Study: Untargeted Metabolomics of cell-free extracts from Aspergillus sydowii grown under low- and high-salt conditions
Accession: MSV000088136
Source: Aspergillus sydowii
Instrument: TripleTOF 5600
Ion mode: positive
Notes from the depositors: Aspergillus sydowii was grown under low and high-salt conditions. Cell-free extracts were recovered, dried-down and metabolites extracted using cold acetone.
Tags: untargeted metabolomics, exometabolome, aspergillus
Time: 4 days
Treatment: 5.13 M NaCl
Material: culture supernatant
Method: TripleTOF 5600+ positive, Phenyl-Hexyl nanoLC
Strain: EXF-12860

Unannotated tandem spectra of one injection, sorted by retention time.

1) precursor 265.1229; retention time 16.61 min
59.0362 ... 4
91.0549 ... 5
105.0359 ... 4
129.0671 ... 5
145.0645 ... 5
149.0211 ... 5
162.0939 ... 8
175.1131 ... 11
177.0945 ... 9
179.0510 ... 5
191.1404 ... 4
205.0681 ... 23
217.0840 ... 4
217.1400 ... 100
219.1574 ... 96
237.1627 ... 4
237.1845 ... 6
245.1734 ... 26
247.1141 ... 10
247.1363 ... 19
247.1838 ... 33
247.2092 ... 5

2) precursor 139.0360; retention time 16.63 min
55.0546 ... 1
57.0711 ... 4
67.0584 ... 1
69.0364 ... 4
69.0702 ... 8
81.0656 ... 3
83.0517 ... 4
83.0870 ... 23
95.0497 ... 6
95.0640 ... 1
97.0635 ... 3
97.1021 ... 2
121.0264 ... 38
121.1041 ... 13
139.0388 ... 100

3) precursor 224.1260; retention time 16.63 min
80.0531 ... 2
122.0569 ... 9
136.1096 ... 53
137.9626 ... 16
138.9701 ... 11
141.9391 ... 4
141.9609 ... 4
150.0219 ... 1
150.1161 ... 3
150.1264 ... 13
160.1132 ... 6
178.1221 ... 90
182.1166 ... 44
182.9622 ... 38
196.1368 ... 85
206.1070 ... 5
206.1313 ... 8
207.0405 ... 13
208.0329 ... 100
210.0056 ... 6

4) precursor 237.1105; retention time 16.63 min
57.0718 ... 6
125.0574 ... 5
135.0798 ... 4
147.0627 ... 3
149.0580 ... 21
159.1154 ... 4
163.1498 ... 4
165.9015 ... 10
173.1333 ... 4
179.1029 ... 4
181.1175 ... 4
191.1816 ... 5
195.0993 ... 3
201.0772 ... 3
201.1223 ... 4
201.1636 ... 3
209.0679 ... 5
213.9248 ... 4
217.1409 ... 81
219.1028 ... 100
219.1562 ... 93
221.0837 ... 17

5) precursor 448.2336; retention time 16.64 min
119.0847 ... 47
129.0530 ... 20
133.0715 ... 11
135.0795 ... 58
147.0649 ... 15
149.0611 ... 9
150.0677 ... 9
151.0742 ... 42
267.1297 ... 17
277.2216 ... 18
279.1286 ... 19
281.1360 ... 14
297.1291 ... 17
327.9862 ... 24
342.0187 ... 27
342.0342 ... 16
343.0197 ... 67
344.0091 ... 100
344.0252 ... 17
344.0374 ... 32
431.2119 ... 71
432.1017 ... 58

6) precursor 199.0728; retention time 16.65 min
55.0568 ... 2
57.0723 ... 4
69.0715 ... 28
71.0490 ... 2
83.0836 ... 2
85.0996 ... 2
97.1046 ... 1
105.0315 ... 9
109.1020 ... 3
111.1183 ... 100
121.0280 ... 20
139.1101 ... 1
140.9629 ... 2
142.0846 ... 1
157.0626 ... 4
157.1024 ... 2
157.9693 ... 4
163.1516 ... 9
169.0871 ... 5
181.1265 ... 2
181.1549 ... 3

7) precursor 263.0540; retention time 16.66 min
71.0832 ... 2
85.1061 ... 3
119.0868 ... 3
121.0283 ... 7
123.0445 ... 2
135.0347 ... 2
135.0798 ... 2
139.0398 ... 33
142.1196 ... 6
170.1206 ... 2
171.0872 ... 4
179.0524 ... 2
202.1436 ... 32
217.1337 ... 5
217.1556 ... 4
233.1401 ... 4
235.0497 ... 2
245.0906 ... 3
245.1076 ... 10
245.1575 ... 11
245.2043 ... 3
263.0557 ... 100

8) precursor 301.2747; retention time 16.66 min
71.0913 ... 10
85.1041 ... 5
137.1006 ... 13
153.1242 ... 11
161.1299 ... 11
169.1372 ... 9
170.0590 ... 69
179.0354 ... 8
198.1839 ... 4
201.1824 ... 4
213.2193 ... 25
226.2148 ... 100
237.1773 ... 44
255.1366 ... 9
255.1853 ... 57
283.0489 ... 30
283.1197 ... 37
283.1705 ... 22
283.2100 ... 43
285.0444 ... 32
285.0626 ... 37
301.2774 ... 66

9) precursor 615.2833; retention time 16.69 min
112.0734 ... 4
144.1007 ... 100
149.0965 ... 5
172.0961 ... 28
213.0609 ... 9
324.1414 ... 4
328.2031 ... 4
357.2137 ... 6
357.2345 ... 5
368.1892 ... 3
385.2260 ... 43
444.1817 ... 3
444.1912 ... 6
458.1989 ... 4
498.2225 ... 5
498.2508 ... 5
515.2822 ... 5
540.2521 ... 75
558.2482 ... 4
583.2390 ... 4
583.2878 ... 7
615.2921 ... 92

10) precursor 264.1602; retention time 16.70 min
71.0502 ... 5
86.0959 ... 8
120.0798 ... 100
132.1023 ... 13
139.0427 ... 4
158.9744 ... 7
159.9451 ... 6
166.0880 ... 79
172.1236 ... 4
175.9797 ... 6
188.0118 ... 5
190.1261 ... 29
205.9921 ... 9
218.1185 ... 74
218.1544 ... 11
219.1819 ... 6
223.0620 ... 12
236.1344 ... 5
246.0535 ... 3
246.1167 ... 11
246.1520 ... 10
255.1371 ... 4

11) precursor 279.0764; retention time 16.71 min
57.0717 ... 2
149.0227 ... 100
165.0893 ... 2
193.1589 ... 1
205.0830 ... 11
219.1579 ... 1
221.1556 ... 4
233.0715 ... 18
237.0539 ... 2
251.0802 ... 3
261.0667 ... 33

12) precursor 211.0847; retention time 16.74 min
95.0848 ... 4
105.0331 ... 3
109.1033 ... 2
137.9652 ... 4
138.1332 ... 2
147.1146 ... 2
151.1072 ... 3
151.1506 ... 2
153.0909 ... 3
153.1286 ... 2
163.0371 ... 2
165.1303 ... 2
165.1383 ... 3
165.1628 ... 2
169.0603 ... 3
175.1461 ... 4
178.9918 ... 3
193.0738 ... 3
193.1223 ... 7
193.1441 ... 3
193.1600 ... 2
211.0877 ... 100

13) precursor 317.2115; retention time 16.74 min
173.1311 ... 3
183.1150 ... 4
197.1415 ... 4
209.0366 ... 3
209.1391 ... 9
226.2024 ... 3
229.1502 ... 4
241.1894 ... 4
243.2102 ... 29
253.1918 ... 7
271.0623 ... 3
271.1102 ... 8
271.1770 ... 4
271.2056 ... 67
271.2630 ... 16
281.1862 ... 3
281.2210 ... 4
287.2081 ... 11
299.0432 ... 4
299.1530 ... 5
299.1990 ... 100
299.2415 ... 3

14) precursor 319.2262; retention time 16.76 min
123.1115 ... 29
161.1007 ... 13
163.0785 ... 10
165.0889 ... 6
165.1030 ... 18
173.0950 ... 17
187.1124 ... 10
189.1288 ... 10
191.1039 ... 21
203.0755 ... 11
205.1201 ... 32
205.1321 ... 11
214.1139 ... 7
221.1467 ... 15
271.2031 ... 31
271.2188 ... 19
273.1195 ... 8
283.1895 ... 51
283.2103 ... 25
289.2051 ... 9
301.1524 ... 26
301.2189 ... 100

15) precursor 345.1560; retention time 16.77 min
144.1358 ... 6
155.0703 ... 15
173.0814 ... 12
176.1285 ... 8
186.1875 ... 5
190.1454 ... 11
204.1531 ... 7
212.2408 ... 8
217.1089 ... 12
218.1732 ... 11
258.2454 ... 6
260.2214 ... 10
272.2628 ... 16
288.2663 ... 4
290.2711 ... 21
291.2660 ... 4
309.2939 ... 5
310.1679 ... 4
318.2596 ... 7
318.2832 ... 6
327.1906 ... 7
345.1562 ... 100

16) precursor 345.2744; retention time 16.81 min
137.0593 ... 88
158.1493 ... 18
162.1095 ... 26
163.0737 ... 63
176.1209 ... 34
204.1575 ... 46
214.2173 ... 22
225.0581 ... 18
232.1788 ... 19
254.2490 ... 20
258.2477 ... 65
260.2169 ... 75
272.2582 ... 82
290.2638 ... 51
290.2752 ... 26
291.1863 ... 42
291.2664 ... 16
295.1245 ... 16
299.1544 ... 42
299.1916 ... 21
318.2656 ... 72
345.2719 ... 100

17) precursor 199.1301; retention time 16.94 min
57.0708 ... 2
69.0719 ... 29
71.0500 ... 4
81.0733 ... 2
83.0873 ... 3
85.0669 ... 1
95.0889 ... 1
105.0752 ... 2
111.0432 ... 12
111.1181 ... 100
125.0611 ... 7
135.1157 ... 5
137.1355 ... 1
145.1037 ... 7
146.0244 ... 4
153.0908 ... 1
153.1441 ... 4
163.1096 ... 15
171.0799 ... 3
181.1233 ... 80

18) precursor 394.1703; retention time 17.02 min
235.1076 ... 3
261.1690 ... 5
279.0325 ... 4
288.1408 ... 7
292.1313 ... 21
292.1541 ... 7
304.1367 ... 51
312.1530 ... 4
316.1342 ... 65
318.1243 ... 4
330.1550 ... 20
332.1392 ... 3
334.1464 ... 59
346.1655 ... 4
348.1662 ... 17
348.1913 ... 3
353.1918 ... 4
358.1450 ... 21
376.1521 ... 6
376.1716 ... 6
376.2213 ... 4
394.1682 ... 100

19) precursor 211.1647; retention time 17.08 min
81.0343 ... 8
83.0493 ... 1
83.0867 ... 3
91.0544 ... 1
95.0492 ... 4
111.0805 ... 5
119.0851 ... 2
121.1009 ... 1
129.0700 ... 3
131.0851 ... 4
133.1005 ... 4
147.0786 ... 2
147.1163 ... 7
149.0943 ... 4
157.1010 ... 10
165.1264 ... 2
175.1121 ... 19
193.1228 ... 100

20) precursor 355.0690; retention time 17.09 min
73.0504 ... 19
224.0208 ... 8
240.0108 ... 11
252.0387 ... 9
266.2980 ... 15
266.9956 ... 100
267.0387 ... 9
267.0975 ... 3
267.1091 ... 6
268.9755 ... 6
281.0431 ... 5
281.0590 ... 21
285.0177 ... 9
285.0277 ... 3
314.0447 ... 42
314.0613 ... 19
337.0931 ... 3
337.2213 ... 17

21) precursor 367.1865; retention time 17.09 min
211.0538 ... 11
237.0782 ... 6
249.0771 ... 27
267.0860 ... 100
285.1046 ... 4
313.1854 ... 2

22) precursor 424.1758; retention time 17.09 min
250.0689 ... 4
260.0489 ... 10
264.0410 ... 3
265.0543 ... 100
278.0627 ... 5
278.0749 ... 7
279.0744 ... 27
282.0643 ... 6
283.0645 ... 85
289.0677 ... 3
293.1992 ... 4
342.1325 ... 4
360.1417 ... 11
364.1474 ... 4
365.1308 ... 4
365.1543 ... 6
378.1350 ... 5
378.1551 ... 38
383.1719 ... 5
388.1498 ... 3
396.1495 ... 5
406.1506 ... 8

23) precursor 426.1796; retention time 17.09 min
156.9790 ... 4
158.9964 ... 4
170.9923 ... 7
185.0123 ... 9
201.0476 ... 6
223.0473 ... 3
267.0524 ... 100
267.0833 ... 13
268.0963 ... 8
280.0684 ... 3
285.0717 ... 30
344.1221 ... 4
349.1330 ... 6
349.1591 ... 5
362.1447 ... 6
362.1632 ... 5
367.1310 ... 7
367.1565 ... 6
368.2012 ... 5
380.1643 ... 6
385.1504 ... 7
408.1801 ... 4

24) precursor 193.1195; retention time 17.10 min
81.0343 ... 14
93.0679 ... 2
95.0506 ... 6
105.0656 ... 2
107.0452 ... 4
107.0846 ... 4
111.0770 ... 5
129.0703 ... 2
129.0807 ... 3
131.0925 ... 2
133.0987 ... 12
135.1162 ... 8
147.0797 ... 7
147.1154 ... 21
149.0994 ... 10
152.0815 ... 3
157.0913 ... 3
157.1022 ... 7
175.0812 ... 5
175.1135 ... 13
175.1511 ... 44
193.1209 ... 100

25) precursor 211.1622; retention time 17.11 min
79.0538 ... 1
81.0340 ... 7
83.0498 ... 1
83.0860 ... 3
91.0541 ... 2
95.0498 ... 3
105.0693 ... 1
111.0796 ... 5
119.0849 ... 3
121.1005 ... 2
129.0688 ... 3
131.0847 ... 3
133.1007 ... 4
147.0811 ... 1
147.1166 ... 8
149.0945 ... 4
157.1008 ... 9
165.1282 ... 2
175.1118 ... 18
175.1458 ... 2
193.1225 ... 100

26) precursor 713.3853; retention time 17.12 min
170.9894 ... 4
185.0100 ... 4
201.0449 ... 4
227.0352 ... 14
229.0452 ... 3
257.0584 ... 3
265.0501 ... 11
266.0549 ... 5
267.0531 ... 100
268.0705 ... 3
282.0526 ... 9
283.0633 ... 26
284.0718 ... 17
285.0646 ... 47
348.1339 ... 4
349.1393 ... 13
349.1587 ... 5
366.1440 ... 3
367.1554 ... 40
383.1488 ... 5
384.1599 ... 5
385.1609 ... 81

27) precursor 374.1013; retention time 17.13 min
73.0480 ... 4
74.0474 ... 2
218.0943 ... 4
267.0117 ... 1
267.9975 ... 9
268.9958 ... 20
269.0150 ... 5
269.9950 ... 30
271.9751 ... 2
282.0617 ... 2
283.0560 ... 1
284.0319 ... 5
284.0723 ... 2
287.0083 ... 1
287.1147 ... 2
356.0716 ... 7
356.3130 ... 3
357.0624 ... 5
358.0698 ... 100

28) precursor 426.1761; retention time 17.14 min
170.9997 ... 3
185.0108 ... 8
193.0237 ... 2
228.0451 ... 2
229.0393 ... 9
247.0560 ... 4
257.0499 ... 2
265.0430 ... 5
266.2531 ... 2
267.0538 ... 100
267.0963 ... 8
280.0625 ... 3
284.0616 ... 3
285.0589 ... 18
285.0755 ... 15
349.1550 ... 10
362.1582 ... 12
367.1455 ... 5
367.1614 ... 24
380.1442 ... 4
380.1654 ... 8
385.1563 ... 28

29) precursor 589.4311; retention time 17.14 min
133.1024 ... 4
139.1116 ... 4
149.1306 ... 2
157.1161 ... 12
157.1276 ... 3
165.1676 ... 7
171.1014 ... 10
175.1132 ... 6
183.1774 ... 47
193.1203 ... 37
211.1335 ... 100
225.1815 ... 16
229.1480 ... 4
255.0947 ... 4
264.0482 ... 4
273.1211 ... 4
275.1897 ... 1
275.2138 ... 13
288.3029 ... 4
293.2082 ... 89
311.2249 ... 27
351.2218 ... 2

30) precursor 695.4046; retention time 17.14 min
211.0647 ... 23
229.0847 ... 3
249.0698 ... 2
249.0819 ... 5
267.0896 ... 97
283.0655 ... 2
285.1029 ... 5
290.2682 ... 1
331.1467 ... 1
349.1619 ... 10
353.2209 ... 4
367.1812 ... 100
367.2218 ... 5
368.1871 ... 2
495.2249 ... 1
539.3021 ... 7
595.2952 ... 6
595.3236 ... 6
595.3502 ... 7
693.1685 ... 1
695.4095 ... 82

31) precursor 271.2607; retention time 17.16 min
71.0872 ... 6
85.0971 ... 7
97.0684 ... 3
103.0796 ... 5
107.0841 ... 10
117.0890 ... 7
133.0984 ... 6
165.1610 ... 6
175.1469 ... 26
183.1113 ... 4
183.1715 ... 7
189.1611 ... 9
207.1701 ... 11
213.2284 ... 7
215.1870 ... 10
217.2014 ... 5
225.1186 ... 7
228.1886 ... 9
229.2173 ... 100
240.2304 ... 8
253.1063 ... 28
253.1391 ... 5

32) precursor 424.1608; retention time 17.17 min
170.0901 ... 12
227.0345 ... 99
240.0375 ... 14
245.0459 ... 16
245.0638 ... 11
265.0539 ... 65
265.0689 ... 32
278.0522 ... 29
279.0722 ... 34
283.0647 ... 100
318.1267 ... 12
342.1457 ... 12
347.1208 ... 21
347.1432 ... 13
348.1441 ... 8
360.1456 ... 61
365.1307 ... 7
370.2067 ... 9
378.1440 ... 35
378.1641 ... 9
383.1425 ... 22
383.1630 ... 11

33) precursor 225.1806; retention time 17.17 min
109.1017 ... 10
133.1003 ... 16
137.1302 ... 9
138.9678 ... 13
139.9690 ... 11
147.1214 ... 22
155.0690 ... 25
161.1290 ... 11
165.1610 ... 31
169.0722 ... 10
169.1171 ... 18
180.1734 ... 21
183.9657 ... 18
184.0049 ... 17
189.1633 ... 36
197.0882 ... 14
207.1378 ... 25
207.1763 ... 41
208.1727 ... 73
209.0248 ... 100
209.0450 ... 43
211.0067 ... 17

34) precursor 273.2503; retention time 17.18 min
95.0880 ... 3
135.1178 ... 3
143.9540 ... 3
150.1367 ... 3
159.1292 ... 3
167.1439 ... 5
175.1424 ... 10
185.1003 ... 3
185.1925 ... 4
190.9983 ... 4
193.1571 ... 4
195.1376 ... 13
196.1408 ... 50
211.1693 ... 13
215.1166 ... 3
215.1476 ... 4
228.1934 ... 40
231.0966 ... 3
245.1046 ... 4
255.1002 ... 3
255.1544 ... 11
256.1644 ... 100

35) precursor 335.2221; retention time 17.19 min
133.1081 ... 6
189.1649 ... 9
191.1338 ... 9
207.0677 ... 11
223.0667 ... 13
237.1444 ... 4
243.2098 ... 4
257.1822 ... 10
263.1673 ... 6
271.1682 ... 4
271.2159 ... 17
277.1416 ... 48
281.2163 ... 6
289.1071 ... 6
289.2162 ... 4
294.0434 ... 6
299.1908 ... 13
299.2078 ... 19
317.1095 ... 6
317.1833 ... 11
317.2123 ... 54
335.2177 ... 100

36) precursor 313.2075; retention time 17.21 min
99.0807 ... 1
125.0957 ... 2
135.1167 ... 2
141.1262 ... 6
151.1105 ... 1
153.1267 ... 1
161.1326 ... 2
163.1118 ... 2
169.1216 ... 7
171.1017 ... 10
179.1435 ... 2
181.1221 ... 1
195.1379 ... 5
231.2105 ... 2
241.1960 ... 2
249.2205 ... 1
255.1597 ... 6
259.2065 ... 5
277.2175 ... 46
295.2285 ... 100

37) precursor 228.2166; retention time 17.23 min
67.0556 ... 2
81.0709 ... 5
83.0861 ... 6
95.0859 ... 14
97.1013 ... 7
109.1014 ... 14
111.0790 ... 4
119.0850 ... 6
129.0901 ... 3
133.1008 ... 12
135.1162 ... 5
137.0956 ... 6
141.0904 ... 2
147.1164 ... 8
149.1319 ... 5
151.1118 ... 3
151.1478 ... 13
155.1065 ... 3
175.1484 ... 100
193.1591 ... 80
210.1861 ... 4
211.1701 ... 62

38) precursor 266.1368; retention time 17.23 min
92.0590 ... 2
108.0773 ... 2
131.9881 ... 4
135.0539 ... 1
153.0497 ... 6
159.9858 ... 1
160.1185 ... 1
177.9908 ... 4
206.0664 ... 1
217.1383 ... 4
218.1447 ... 31
219.1519 ... 2
220.0960 ... 1
220.1584 ... 23
225.0461 ... 1
246.1673 ... 3
246.1763 ... 3
248.1113 ... 2
248.1290 ... 2
248.1860 ... 3
248.2009 ... 2
266.1379 ... 100

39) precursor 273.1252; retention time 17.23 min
159.1159 ... 1
167.1464 ... 1
194.1610 ... 1
195.1380 ... 9
196.1416 ... 38
200.0974 ... 1
215.1470 ... 2
228.1963 ... 5
238.1557 ... 2
255.1773 ... 1
255.2121 ... 9
255.2513 ... 16
256.1631 ... 100
273.1268 ... 31

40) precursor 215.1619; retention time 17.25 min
57.0713 ... 3
71.0522 ... 5
89.0614 ... 7
95.0893 ... 3
109.1023 ... 17
121.0274 ... 22
127.0834 ... 4
127.1115 ... 100
139.1166 ... 4
141.9983 ... 5
151.1497 ... 5
156.9864 ... 3
157.0377 ... 3
157.1226 ... 7
159.0254 ... 6
161.1334 ... 3
165.1631 ... 3
169.0649 ... 6
179.1460 ... 6
182.8765 ... 3
197.1029 ... 3
197.1525 ... 35

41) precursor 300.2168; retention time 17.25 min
189.1231 ... 12
209.9764 ... 3
226.8724 ... 3
249.1223 ... 3
254.1004 ... 7
254.1217 ... 11
254.2086 ... 8
255.1508 ... 3
258.2467 ... 4
264.0951 ... 2
268.0202 ... 7
272.1344 ... 2
272.2087 ... 9
282.0429 ... 3
282.0608 ... 6
282.0721 ... 4
282.1327 ... 2
282.2061 ... 2
283.0513 ... 7
283.1455 ... 2
283.1835 ... 2
284.0484 ... 100

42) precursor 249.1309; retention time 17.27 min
75.0281 ... 7
123.0794 ... 3
129.0734 ... 10
137.0650 ... 3
157.1004 ... 4
161.0968 ... 10
161.1249 ... 5
163.0595 ... 4
165.0365 ... 4
169.0692 ... 3
177.0770 ... 4
179.0499 ... 21
181.0643 ... 8
203.1102 ... 8
203.1387 ... 4
207.0752 ... 6
207.0850 ... 14
213.0848 ... 4
231.1081 ... 46
231.1740 ... 10
231.2071 ... 3
249.1304 ... 100

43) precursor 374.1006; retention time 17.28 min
73.0463 ... 7
74.0508 ... 2
75.0440 ... 3
145.0485 ... 2
175.1409 ... 2
256.2647 ... 18
267.9982 ... 14
268.9967 ... 23
269.9680 ... 2
269.9951 ... 33
270.0799 ... 2
270.9692 ... 2
271.9793 ... 8
284.0495 ... 2
287.0018 ... 2
288.0122 ... 3
356.0799 ... 9
356.2749 ... 5
357.0803 ... 10
358.0706 ... 100

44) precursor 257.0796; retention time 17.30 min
71.0868 ... 4
97.0619 ... 4
103.0789 ... 3
133.1058 ... 6
135.0428 ... 14
139.1485 ... 6
145.1243 ... 18
161.0242 ... 5
161.1381 ... 5
163.0398 ... 47
165.1012 ... 4
169.1228 ... 5
195.1355 ... 4
195.1474 ... 6
195.1738 ... 4
196.1383 ... 8
197.1465 ... 27
212.0425 ... 4
221.1580 ... 4
239.1620 ... 13
239.1791 ... 7
257.0816 ... 100

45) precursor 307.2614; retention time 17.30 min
91.0552 ... 6
105.0703 ... 10
133.0977 ... 13
135.1138 ... 9
157.1015 ... 8
161.1275 ... 9
163.1133 ... 23
181.1280 ... 35
191.1789 ... 9
215.1810 ... 11
217.1419 ... 100
219.1553 ... 70
219.1776 ... 7
231.1677 ... 10
247.1956 ... 7
265.1913 ... 8
265.2063 ... 27
271.2371 ... 8
283.1162 ... 8
289.2046 ... 8
289.2549 ... 77
304.2819 ... 8

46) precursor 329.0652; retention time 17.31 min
139.1107 ... 1
151.1118 ... 2
157.1230 ... 2
171.1130 ... 3
174.9924 ... 2
176.9943 ... 2
197.0702 ... 2
205.1188 ... 4
211.1362 ... 2
227.0646 ... 4
252.9934 ... 2
253.0567 ... 6
257.1779 ... 2
271.2618 ... 5
275.2057 ... 15
283.0594 ... 100
293.2137 ... 13
293.2300 ... 2
296.0319 ... 13
311.0558 ... 30
311.2253 ... 16
329.0668 ... 3

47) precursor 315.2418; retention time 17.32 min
141.1223 ... 2
141.1348 ... 3
142.1270 ... 1
143.1321 ... 2
145.0987 ... 1
154.1303 ... 1
162.1300 ... 1
164.1090 ... 1
167.1349 ... 1
169.1231 ... 2
170.1205 ... 2
195.1375 ... 2
207.0293 ... 2
223.0564 ... 1
223.1571 ... 2
242.2435 ... 4
249.2168 ... 2
261.2218 ... 4
277.2215 ... 17
279.2250 ... 36
295.2291 ... 15
297.2353 ... 100

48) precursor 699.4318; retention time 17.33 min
351.1869 ... 15
369.1971 ... 100
387.2079 ... 2
681.4009 ... 1
681.4410 ... 3

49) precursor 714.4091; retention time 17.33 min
240.0366 ... 7
251.0358 ... 6
252.0501 ... 5
253.0509 ... 6
254.0546 ... 5
254.0699 ... 8
266.0638 ... 8
268.0750 ... 9
295.2272 ... 7
310.0865 ... 16
322.1583 ... 5
324.1061 ... 3
348.1506 ... 4
349.1560 ... 6
350.1526 ... 4
366.1598 ... 100
367.1575 ... 67
368.1610 ... 7
384.1692 ... 24
385.1661 ... 8
398.1376 ... 3
678.4009 ... 5

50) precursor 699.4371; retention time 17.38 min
351.1872 ... 20
369.1973 ... 100
387.2014 ... 2
663.4145 ... 1
681.4359 ... 7
699.4418 ... 13

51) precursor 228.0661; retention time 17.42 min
91.0541 ... 2
95.0846 ... 2
97.1041 ... 2
99.0796 ... 2
111.9838 ... 2
128.9509 ... 3
129.9955 ... 3
133.1000 ... 2
140.9886 ... 2
141.9565 ... 2
145.9537 ... 2
151.1492 ... 2
156.0123 ... 2
168.0098 ... 2
175.1488 ... 13
186.9929 ... 5
192.0510 ... 2
193.1578 ... 11
210.0584 ... 100
210.0898 ... 30
211.1711 ... 10
228.0701 ... 79

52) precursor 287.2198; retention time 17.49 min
69.0697 ... 13
83.0895 ... 10
111.1169 ... 100
120.0804 ... 8
133.0636 ... 39
133.0974 ... 16
139.1477 ... 8
139.1561 ... 16
157.1254 ... 9
189.0206 ... 17
199.1696 ... 36
199.2042 ... 14
205.1922 ... 23
207.0311 ... 19
229.1064 ... 10
233.1898 ... 11
241.0986 ... 82
249.0404 ... 9
251.2065 ... 40
269.1219 ... 13
269.1659 ... 13
269.1863 ... 9

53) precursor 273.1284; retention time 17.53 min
71.0870 ... 1
133.0681 ... 2
185.1832 ... 1
190.9892 ... 6
208.9989 ... 2
213.2249 ... 1
227.1470 ... 2
237.2055 ... 2
254.8711 ... 2
255.2157 ... 12
255.2365 ... 2
255.2501 ... 3
262.9368 ... 1
273.1271 ... 100

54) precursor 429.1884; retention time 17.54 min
73.0468 ... 2
133.0652 ... 100
134.9070 ... 4
147.0717 ... 4
205.0889 ... 1
279.1226 ... 27
324.9797 ... 15
341.0202 ... 58
341.0496 ... 4
359.0457 ... 1
371.1912 ... 4
388.1655 ... 4
429.1878 ... 25

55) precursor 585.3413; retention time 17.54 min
123.1189 ... 6
159.0642 ... 2
176.0976 ... 2
202.1024 ... 1
202.1099 ... 3
216.1217 ... 57
242.1264 ... 1
242.1419 ... 5
297.2840 ... 1
298.2020 ... 7
324.2162 ... 2
331.1747 ... 2
331.1867 ... 1
371.2186 ... 30
382.8868 ... 2
397.2285 ... 1
416.2401 ... 3
538.3405 ... 2
583.4741 ... 1
585.3372 ... 100

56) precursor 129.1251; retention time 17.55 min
55.0569 ... 6
57.0722 ... 9
59.0496 ... 21
69.0721 ... 71
73.0656 ... 10
83.0897 ... 18
85.0988 ... 22
96.9631 ... 17
111.1176 ... 100

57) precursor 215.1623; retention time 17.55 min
71.0545 ... 10
95.0882 ... 5
109.0988 ... 11
127.1103 ... 100
142.0052 ... 26
157.0210 ... 2
158.0283 ... 15
158.0348 ... 3
159.0319 ... 24
169.1264 ... 2
171.1148 ... 3
179.1504 ... 7

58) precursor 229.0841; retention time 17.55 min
95.0836 ... 2
107.0492 ... 5
111.0476 ... 3
129.0480 ... 4
133.0253 ... 2
135.0434 ... 48
142.9959 ... 3
144.0419 ... 7
159.0874 ... 2
167.0870 ... 4
171.1351 ... 4
176.0983 ... 9
183.0054 ... 2
183.1030 ... 4
185.1046 ... 5
187.9802 ... 7
188.0035 ... 2
211.0143 ... 3
211.1044 ... 8
211.1312 ... 6
211.1493 ... 5
229.0858 ... 100

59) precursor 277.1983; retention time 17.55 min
75.0278 ... 9
93.0350 ... 11
117.0718 ... 42
131.0837 ... 3
149.1341 ... 14
159.1177 ... 6
171.1368 ... 21
175.1478 ... 2
217.1394 ... 100
219.1576 ... 53
259.1635 ... 5
259.2025 ... 8

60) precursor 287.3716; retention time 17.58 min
57.0722 ... 13
69.0698 ... 13
83.0855 ... 19
111.1174 ... 100
113.1005 ... 8
130.0653 ... 7
130.0867 ... 7
133.0640 ... 7
139.1198 ... 9
139.1407 ... 7
139.1521 ... 9
147.1162 ... 9
159.1130 ... 17
199.1735 ... 23
216.0714 ... 28
229.1274 ... 12
241.1024 ... 24
251.2022 ... 57
269.1111 ... 20
269.1620 ... 9
269.2036 ... 25
269.2669 ... 100

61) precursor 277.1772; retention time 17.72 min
75.0277 ... 5
91.0530 ... 5
93.0373 ... 4
117.0723 ... 31
135.0634 ... 2
137.0587 ... 6
149.0781 ... 3
150.0592 ... 3
151.0634 ... 2
159.1154 ... 2
187.0955 ... 2
188.9854 ... 4
217.1413 ... 100
219.1570 ... 53
221.1154 ... 2
231.1783 ... 2
235.1677 ... 2
236.0706 ... 9
237.1740 ... 4
241.1475 ... 3
249.1878 ... 2
259.2097 ... 6

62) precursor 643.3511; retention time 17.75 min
81.0716 ... 1
123.1174 ... 3
159.0659 ... 2
176.0913 ... 1
216.1232 ... 34
242.1377 ... 2
255.1628 ... 1
260.1143 ... 6
286.1300 ... 1
298.2021 ... 2
367.1812 ... 1
382.2227 ... 7
389.1933 ... 4
429.2267 ... 50
455.2415 ... 3
474.2537 ... 1
511.3038 ... 2
596.3449 ... 3
641.2979 ... 1
643.3461 ... 100

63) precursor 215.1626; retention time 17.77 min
71.0474 ... 10
81.0666 ... 4
89.0622 ... 17
95.0857 ... 19
98.9743 ... 10
109.1010 ... 33
123.0786 ... 5
127.1094 ... 100
139.1084 ... 10
140.9975 ... 18
143.1064 ... 7
151.1426 ... 7
157.0162 ... 18
157.0374 ... 4
157.1188 ... 9
158.0253 ... 26
159.0270 ... 10
159.0384 ... 10
161.1258 ... 11
179.1472 ... 18
197.1505 ... 20
197.1835 ... 6
